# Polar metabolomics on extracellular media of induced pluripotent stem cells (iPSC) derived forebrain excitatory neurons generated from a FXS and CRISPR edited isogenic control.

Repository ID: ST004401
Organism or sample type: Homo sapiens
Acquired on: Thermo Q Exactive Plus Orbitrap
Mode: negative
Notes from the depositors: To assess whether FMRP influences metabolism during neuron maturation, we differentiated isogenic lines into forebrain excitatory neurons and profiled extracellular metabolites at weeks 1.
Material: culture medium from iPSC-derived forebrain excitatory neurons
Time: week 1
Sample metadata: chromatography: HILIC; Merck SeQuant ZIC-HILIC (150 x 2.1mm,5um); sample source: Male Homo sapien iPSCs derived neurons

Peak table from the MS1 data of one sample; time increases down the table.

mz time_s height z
149.071 284 5.8e4 -
141.020 284 5.6e4 -
168.077 284 5.5e4 -
135.050 284 5.1e4 -
153.066 284 4.7e4 -
186.067 284 4.2e4 -
144.102 284 4.2e4 -
85.039 284 4.1e4 -
163.025 284 4.0e4 -
190.081 284 3.9e4 -
107.039 284 3.8e4 -
232.120 284 3.7e4 -
468.129 285 1.9e5 -
398.087 285 8.3e4 -
176.093 286 5.0e4 -
128.071 286 4.4e4 -
221.068 286 4.1e4 -
163.014 286 3.5e4 -
310.029 287 4.4e4 -
167.045 287 4.4e4 -
151.014 287 3.5e4 -
190.036 289 8.6e4 -
181.051 289 6.1e4 -
194.905 289 5.0e4 -
124.039 289 5.0e4 -
157.086 289 4.2e4 -
281.099 289 3.5e4 -
158.081 290 4.0e4 -
173.065 290 3.0e4 -
353.115 290 5.6e4 -
235.073 292 6.0e4 -
79.956 292 5.9e4 -
235.134 292 4.5e4 -
417.102 292 3.6e4 -
229.109 292 3.6e4 -
72.008 293 7.2e4 -
103.998 293 5.9e4 -
194.056 293 4.8e4 -
136.039 293 4.6e4 -
143.070 293 4.6e4 -
205.092 293 4.6e4 -
269.104 293 4.3e4 -
170.081 293 4.3e4 -
240.143 293 4.0e4 -
353.139 293 3.1e4 -
262.094 293 3.0e4 -
171.102 294 5.4e4 -
133.991 294 5.4e4 -
281.151 294 4.7e4 -
578.187 294 4.4e4 -
115.920 294 4.1e4 -
241.072 294 4.0e4 -
223.108 294 3.7e4 -
222.062 294 3.5e4 -
389.120 294 3.1e4 -
343.073 294 2.9e4 1
369.131 295 4.3e4 -
375.160 296 1.6e5 1
279.039 296 1.4e5 -
306.058 296 1.3e5 -
282.135 296 1.2e5 -
154.061 296 1.1e5 -
222.030 296 9.9e4 -
221.154 296 7.3e4 -
165.018 296 7.0e4 -
136.998 296 6.2e4 -
151.039 296 6.1e4 -
160.070 296 5.9e4 -
112.014 296 5.5e4 -
127.014 296 5.4e4 -
156.066 296 4.7e4 -
144.066 296 4.2e4 -
253.145 296 3.8e4 -
234.063 296 3.0e4 -
416.098 297 1.9e5 -
139.006 297 9.3e4 -
118.065 297 9.3e4 -
214.109 297 7.7e4 -
100.932 297 7.3e4 -
166.017 297 6.8e4 -
136.990 297 6.4e4 -
234.100 297 5.7e4 -
265.085 297 4.7e4 -
122.054 297 4.6e4 -
245.079 297 4.5e4 -
311.114 297 4.4e4 -
248.115 297 3.2e4 -
385.109 297 3.2e4 -
229.120 297 3.2e4 -
319.143 297 3.0e4 -
516.199 298 3.1e4 1
532.177 298 3.0e4 1
451.134 298 3.0e4 -
192.066 299 2.4e5 -
538.194 299 1.8e5 1
385.071 299 1.3e5 1
211.097 299 5.7e4 -
248.054 299 5.3e4 -
152.071 299 5.1e4 -
281.036 299 4.4e4 -
562.221 299 4.4e4 -
271.119 299 4.3e4 -
119.975 299 3.4e4 -
352.136 300 2.1e5 -
206.082 300 1.3e5 -
208.097 300 1.3e5 -
162.055 300 1.2e5 -
146.060 300 8.2e4 -
238.002 300 6.8e4 -
143.070 300 6.8e4 -
132.867 300 6.2e4 -
457.271 300 4.7e4 -
401.133 300 4.5e4 1
236.124 300 4.0e4 -
137.939 300 3.5e4 -
386.182 300 3.4e4 -
313.130 300 3.4e4 -
550.150 300 4.1e4 -
164.081 302 1.6e5 -
292.141 302 9.2e4 -
267.066 302 7.3e4 -
265.148 302 7.0e4 -
294.179 302 5.8e4 -
238.040 302 5.3e4 -
243.088 302 4.8e4 -
356.160 302 4.4e4 -
178.050 302 4.2e4 -
236.105 302 4.2e4 -
123.901 302 3.8e4 -
130.050 302 3.4e4 -
338.037 303 2.0e5 -
164.057 303 1.1e5 -
391.126 303 1.1e5 -
140.071 303 9.7e4 -
170.081 303 5.9e4 -
267.123 303 3.5e4 -
222.062 303 3.4e4 -
257.104 303 3.1e4 -
307.167 303 3.0e4 -
202.108 304 6.3e4 -
230.093 304 5.4e4 -
148.070 304 3.7e4 -
117.020 306 1.9e5 -
190.061 306 9.3e4 -
192.077 306 6.0e4 -
195.067 306 5.7e4 -
126.030 306 5.6e4 -
515.107 306 5.4e4 1
215.068 306 4.8e4 -
186.066 306 4.7e4 -
96.044 306 4.7e4 -
136.039 306 4.4e4 -
271.131 306 4.2e4 -
238.093 306 3.7e4 -
288.047 306 3.1e4 -
247.095 306 3.1e4 -
165.030 306 3.0e4 -
457.097 306 4.0e4 1
329.049 307 1.1e5 -
178.073 307 6.5e4 -
113.023 307 5.2e4 -
199.098 307 4.9e4 -
339.039 307 3.0e4 -
176.093 309 3.7e4 -
149.035 310 9.0e4 -
165.091 310 8.1e4 -
174.030 310 3.7e4 -
115.014 312 9.0e4 -
97.003 312 7.7e4 -
84.019 312 7.1e4 -
155.045 312 6.7e4 -
187.081 312 6.3e4 -
134.054 312 6.2e4 -
194.905 312 6.2e4 -
122.054 312 6.0e4 -
215.057 312 5.8e4 -
174.041 312 5.5e4 -
141.030 312 5.4e4 -
72.992 312 5.3e4 -
186.041 312 4.9e4 -
137.054 312 4.8e4 -
84.044 312 4.7e4 -
123.038 312 4.6e4 -
137.939 312 4.2e4 -
125.071 312 4.1e4 -
176.065 312 4.0e4 -
178.050 312 4.0e4 -
174.086 312 3.9e4 -
107.060 312 3.7e4 -
167.045 312 3.4e4 -
146.024 313 1.0e5 -
106.036 313 6.8e4 -
168.041 313 6.2e4 -
137.071 313 5.6e4 -
112.050 313 5.5e4 -
199.081 313 5.3e4 -
310.029 313 5.3e4 -
109.003 313 5.2e4 -
121.003 313 4.7e4 -
152.082 313 4.2e4 -
